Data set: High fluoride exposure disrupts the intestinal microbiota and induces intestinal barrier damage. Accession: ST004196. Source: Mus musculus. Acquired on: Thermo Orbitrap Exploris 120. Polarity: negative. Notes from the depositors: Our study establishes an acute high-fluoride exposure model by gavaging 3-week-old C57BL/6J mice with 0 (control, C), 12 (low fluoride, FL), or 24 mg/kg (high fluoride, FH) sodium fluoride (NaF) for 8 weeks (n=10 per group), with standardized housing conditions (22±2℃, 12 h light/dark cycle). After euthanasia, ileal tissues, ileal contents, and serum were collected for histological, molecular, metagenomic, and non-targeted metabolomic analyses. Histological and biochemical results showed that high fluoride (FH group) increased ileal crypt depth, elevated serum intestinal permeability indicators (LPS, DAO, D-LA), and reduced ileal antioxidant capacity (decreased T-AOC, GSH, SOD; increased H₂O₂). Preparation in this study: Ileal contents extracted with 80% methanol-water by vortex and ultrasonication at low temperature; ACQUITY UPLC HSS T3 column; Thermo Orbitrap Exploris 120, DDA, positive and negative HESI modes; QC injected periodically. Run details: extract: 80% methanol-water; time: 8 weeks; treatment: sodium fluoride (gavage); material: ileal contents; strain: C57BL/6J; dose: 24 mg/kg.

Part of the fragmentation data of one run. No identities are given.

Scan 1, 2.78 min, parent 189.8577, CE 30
(143.8649 100);
(189.8576 14);
(161.8754 10);
(102.9485 10);
(61.9883 9);
(146.9383 4)

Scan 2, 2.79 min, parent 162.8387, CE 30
(162.8386 100);
(91.0551 1);
(79.9571 1);
(59.0137 1);
(119.0500 1);
(73.0293 1);
(44.9981 1)

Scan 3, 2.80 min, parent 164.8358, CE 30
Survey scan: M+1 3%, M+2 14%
(164.8358 100);
(147.0448 6);
(120.0443 2);
(72.9930 2);
(121.0291 1)

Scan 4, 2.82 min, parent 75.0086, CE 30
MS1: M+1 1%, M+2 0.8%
(75.0086 100);
(72.9930 2)

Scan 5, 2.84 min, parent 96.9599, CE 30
(96.9600 100);
(78.9589 12);
(45.9401 1)

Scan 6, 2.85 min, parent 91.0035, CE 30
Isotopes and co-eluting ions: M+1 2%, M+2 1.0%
(44.9981 100)

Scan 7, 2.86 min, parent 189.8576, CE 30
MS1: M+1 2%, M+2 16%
(143.8649 100);
(189.8578 14);
(102.9486 11);
(61.9882 10);
(161.8755 9);
(146.9379 4)

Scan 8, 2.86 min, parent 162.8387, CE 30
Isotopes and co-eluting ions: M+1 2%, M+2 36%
(162.8386 100);
(91.0553 1);
(59.0138 1);
(79.9572 1);
(73.0294 1);
(119.0500 1);
(44.9981 1)

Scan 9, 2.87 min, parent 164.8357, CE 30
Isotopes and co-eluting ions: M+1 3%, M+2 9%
(164.8358 100);
(147.0450 7)

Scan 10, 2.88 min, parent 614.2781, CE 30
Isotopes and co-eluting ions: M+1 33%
(584.2670 100);
(614.2783 15);
(187.0726 8);
(356.1934 6);
(64.9199 5);
(585.2691 5);
(584.3878 4);
(110.0247 3)

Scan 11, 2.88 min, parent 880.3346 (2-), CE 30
(538.2613 100);
(1072.3556 24);
(539.2656 19);
(582.2878 17);
(179.0553 14);
(869.2739 13);
(323.0977 13);
(1012.3448 7);
(910.3040 6);
(521.2348 6);
(1073.3586 5);
(305.0881 5);
(583.2926 5);
(545.1742 4)

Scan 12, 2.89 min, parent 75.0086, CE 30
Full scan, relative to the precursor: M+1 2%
(75.0086 100);
(72.9930 1)

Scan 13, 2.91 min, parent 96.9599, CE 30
(96.9600 100);
(78.9588 10);
(52.4550 1);
(55.8100 1);
(50.1240 1)

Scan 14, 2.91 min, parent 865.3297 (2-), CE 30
(538.2617 100);
(539.2637 21);
(582.2873 16);
(910.2999 15);
(839.2698 12);
(161.0451 11);
(383.1173 10);
(707.2220 9);
(521.2369 7);
(485.1515 6);
(850.2857 6);
(467.1403 5);
(179.0564 5);
(1042.3496 5)

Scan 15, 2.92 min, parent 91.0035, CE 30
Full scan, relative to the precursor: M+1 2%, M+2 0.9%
(44.9981 100)

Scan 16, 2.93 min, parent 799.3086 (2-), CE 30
(538.2618 100);
(910.3014 24);
(539.2648 18);
(582.2885 14);
(161.0454 11);
(707.2252 10);
(748.2488 9);
(521.2343 7);
(911.3099 7);
(179.0564 7);
(850.2863 6);
(383.1196 5);
(467.1407 5);
(421.1721 4)

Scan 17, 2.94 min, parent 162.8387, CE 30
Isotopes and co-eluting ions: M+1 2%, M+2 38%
(162.8386 100);
(91.0552 1);
(59.0137 1);
(79.9573 1);
(119.0503 1);
(73.0293 1)

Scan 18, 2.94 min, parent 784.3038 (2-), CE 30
(538.2620 100);
(539.2635 19);
(545.1680 15);
(748.2546 15);
(179.0560 12);
(323.0985 11);
(677.2138 9);
(521.2374 9);
(582.2888 9);
(305.0868 5);
(421.1746 4);
(583.2928 3);
(861.3921 3)

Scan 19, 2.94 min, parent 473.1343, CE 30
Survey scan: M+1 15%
(302.1142 100);
(88.0401 72);
(473.1313 70);
(391.1591 69);
(214.0820 57);
(258.1155 57);
(347.1374 37);
(258.0843 28);
(157.0622 17);
(125.0359 15);
(329.1253 13);
(80.9654 13);
(304.1375 10);
(375.1679 9)

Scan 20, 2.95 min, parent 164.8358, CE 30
(164.8358 100);
(147.0445 7);
(121.0297 1);
(46.9681 1)

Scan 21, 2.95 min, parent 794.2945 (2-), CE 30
(538.2616 100);
(1509.5962 87);
(1553.6234 45);
(1510.5929 36);
(1554.6357 33);
(582.2923 25);
(539.2596 20);
(1575.7135 13);
(161.0455 13);
(180.1197 10)

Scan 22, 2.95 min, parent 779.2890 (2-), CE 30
(538.2645 100);
(1479.5906 78);
(1523.6093 76);
(1480.5731 75);
(1524.6067 53);
(539.2672 34);
(582.2959 31);
(1071.4329 24);
(255.6693 23);
(455.5680 22);
(871.1747 21);
(546.6998 20);
(321.2839 20);
(173.6870 18)

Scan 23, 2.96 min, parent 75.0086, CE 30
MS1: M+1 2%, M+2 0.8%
(75.0086 100);
(72.9930 2)

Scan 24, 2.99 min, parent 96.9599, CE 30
(96.9599 100);
(78.9588 10);
(75.8750 1)

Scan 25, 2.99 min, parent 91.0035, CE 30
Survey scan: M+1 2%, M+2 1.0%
(44.9981 100)

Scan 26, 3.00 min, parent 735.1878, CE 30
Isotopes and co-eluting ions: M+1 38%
(572.1613 100);
(530.1499 33);
(206.0455 26);
(512.1407 21);
(162.0557 7);
(573.1666 5);
(717.1738 4);
(410.1084 4)

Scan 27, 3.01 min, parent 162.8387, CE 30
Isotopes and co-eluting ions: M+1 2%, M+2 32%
(162.8386 100);
(91.0551 1);
(59.0137 1);
(119.0502 1);
(79.9573 1)

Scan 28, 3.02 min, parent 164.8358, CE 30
(164.8358 100);
(147.0446 9);
(121.0293 3);
(52.0670 2)

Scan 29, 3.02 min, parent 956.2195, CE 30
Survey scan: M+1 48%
(162.0193 100);
(222.0410 20);
(630.1686 15);
(588.1555 10);
(204.0303 8);
(793.1943 7);
(775.1776 5);
(570.1465 5);
(751.1763 4);
(324.0710 4);
(264.0504 4);
(552.1357 4);
(366.0825 3);
(160.0403 3)

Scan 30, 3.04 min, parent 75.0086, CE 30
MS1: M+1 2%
(75.0086 100);
(72.9929 1)

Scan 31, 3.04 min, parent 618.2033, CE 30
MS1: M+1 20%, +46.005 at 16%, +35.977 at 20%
(301.1259 100);
(162.0195 17);
(187.0835 11);
(504.1851 10);
(244.1049 9);
(448.1792 8);
(398.1422 7);
(284.0994 7);
(163.0232 5);
(505.2035 5);
(391.1628 4);
(130.0623 4);
(170.0578 4);
(460.1946 4)

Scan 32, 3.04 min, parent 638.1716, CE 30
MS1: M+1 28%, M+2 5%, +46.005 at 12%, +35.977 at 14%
(162.0192 100);
(204.0298 9);
(109.0294 7);
(160.0397 4)

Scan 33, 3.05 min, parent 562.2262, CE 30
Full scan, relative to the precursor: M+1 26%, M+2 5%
(244.1046 100);
(562.2247 92);
(341.1205 13);
(447.1619 10);
(187.0836 7);
(391.1611 6);
(518.2371 5);
(448.1826 5);
(130.0617 4);
(226.0941 4);
(298.1535 4);
(403.1706 4);
(114.0564 3)

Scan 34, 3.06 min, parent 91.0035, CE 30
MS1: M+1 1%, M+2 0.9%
(44.9981 100)

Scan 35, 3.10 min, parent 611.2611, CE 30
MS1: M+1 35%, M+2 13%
(203.0822 100);
(407.2766 8);
(345.1004 3);
(536.8203 3);
(388.1719 3)

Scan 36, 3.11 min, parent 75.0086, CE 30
(75.0086 100);
(72.9929 1)

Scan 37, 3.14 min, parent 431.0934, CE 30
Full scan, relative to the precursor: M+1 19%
(206.0455 100);
(61.9883 99);
(248.0558 16);
(308.0768 13);
(368.0963 12);
(202.0837 9);
(245.0953 9);
(382.1039 8);
(267.0971 6);
(278.0664 5);
(396.1421 5);
(281.1142 5);
(167.0347 5);
(114.0555 4)

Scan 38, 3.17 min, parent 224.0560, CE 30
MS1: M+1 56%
(100.0038 100);
(123.0449 43);
(180.0654 21);
(224.0557 19);
(165.0420 16);
(74.0245 6);
(136.0404 5);
(164.0348 5);
(108.0217 5);
(180.0311 3)

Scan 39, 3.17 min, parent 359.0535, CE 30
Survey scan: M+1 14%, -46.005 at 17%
(313.0485 100);
(277.0726 8);
(269.0546 5);
(183.9700 3)

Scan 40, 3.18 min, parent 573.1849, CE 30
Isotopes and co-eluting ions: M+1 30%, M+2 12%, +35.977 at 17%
(313.0485 100);
(314.0521 7);
(268.0524 4)

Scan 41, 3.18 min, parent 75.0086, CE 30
(75.0086 100);
(72.9929 1)

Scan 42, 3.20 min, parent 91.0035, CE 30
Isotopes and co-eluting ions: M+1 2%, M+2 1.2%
(44.9981 100)

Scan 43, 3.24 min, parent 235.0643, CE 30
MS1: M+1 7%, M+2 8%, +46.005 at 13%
(80.9651 100);
(235.0642 75);
(145.9306 71);
(101.9408 71);
(146.9384 10);
(217.0614 9);
(120.0454 8);
(135.0304 4);
(190.9291 3);
(87.0563 3)

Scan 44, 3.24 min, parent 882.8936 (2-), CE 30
(837.8763 100);
(838.3781 76);
(735.8282 48);
(650.7991 44);
(838.8808 32);
(962.4323 31);
(736.3363 31);
(651.2944 26);
(1245.5876 21);
(800.8600 20);
(753.3477 19);
(1246.5859 18);
(622.2879 18);
(752.8433 17)

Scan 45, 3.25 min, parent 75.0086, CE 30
(75.0086 100);
(72.9930 1)

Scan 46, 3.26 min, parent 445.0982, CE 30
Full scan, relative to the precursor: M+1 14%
(197.0439 100);
(297.1094 17);
(128.0356 15);
(267.0992 13);
(363.1860 12);
(80.9651 12);
(153.0547 10);
(161.0457 9);
(85.0294 9);
(61.9886 9);
(139.0391 8);
(179.0592 8)

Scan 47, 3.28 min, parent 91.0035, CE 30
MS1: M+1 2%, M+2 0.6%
(44.9981 100)

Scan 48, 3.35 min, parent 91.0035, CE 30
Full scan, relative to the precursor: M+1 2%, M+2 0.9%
(44.9981 100)

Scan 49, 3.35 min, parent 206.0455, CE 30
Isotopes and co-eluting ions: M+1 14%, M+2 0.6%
(163.0590 100);
(162.0557 20);
(189.0383 9);
(161.0447 6)

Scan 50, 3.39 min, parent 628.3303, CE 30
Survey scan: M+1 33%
(584.3029 100);
(554.2933 33);
(566.2934 13);
(585.3062 8);
(628.3324 6)

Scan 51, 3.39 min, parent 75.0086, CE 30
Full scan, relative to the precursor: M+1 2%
(75.0086 100);
(72.9930 2)

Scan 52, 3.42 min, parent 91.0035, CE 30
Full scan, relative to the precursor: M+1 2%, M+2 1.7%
(44.9981 100)

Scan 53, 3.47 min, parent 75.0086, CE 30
(75.0086 100);
(72.9930 1)

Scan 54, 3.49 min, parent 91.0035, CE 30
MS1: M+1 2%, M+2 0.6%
(44.9981 100)

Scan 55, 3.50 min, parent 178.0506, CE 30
(134.0607 100);
(178.0504 96);
(59.0138 9);
(89.0244 9);
(134.0377 5);
(44.9982 4);
(142.0469 3)

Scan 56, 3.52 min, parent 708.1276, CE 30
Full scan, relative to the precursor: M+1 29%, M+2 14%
(212.0018 100);
(80.9650 4)

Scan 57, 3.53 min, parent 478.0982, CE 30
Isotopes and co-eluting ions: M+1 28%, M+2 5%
(61.9882 100)

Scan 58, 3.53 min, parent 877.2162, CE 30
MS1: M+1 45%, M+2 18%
(253.0501 100);
(415.1024 65);
(255.1134 62);
(381.0740 7)

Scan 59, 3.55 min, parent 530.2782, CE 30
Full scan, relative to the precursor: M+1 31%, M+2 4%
(530.2778 100);
(58.9209 4);
(387.1631 1);
(429.1761 1)

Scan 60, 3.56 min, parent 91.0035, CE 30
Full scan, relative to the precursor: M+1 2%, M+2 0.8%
(44.9981 100)
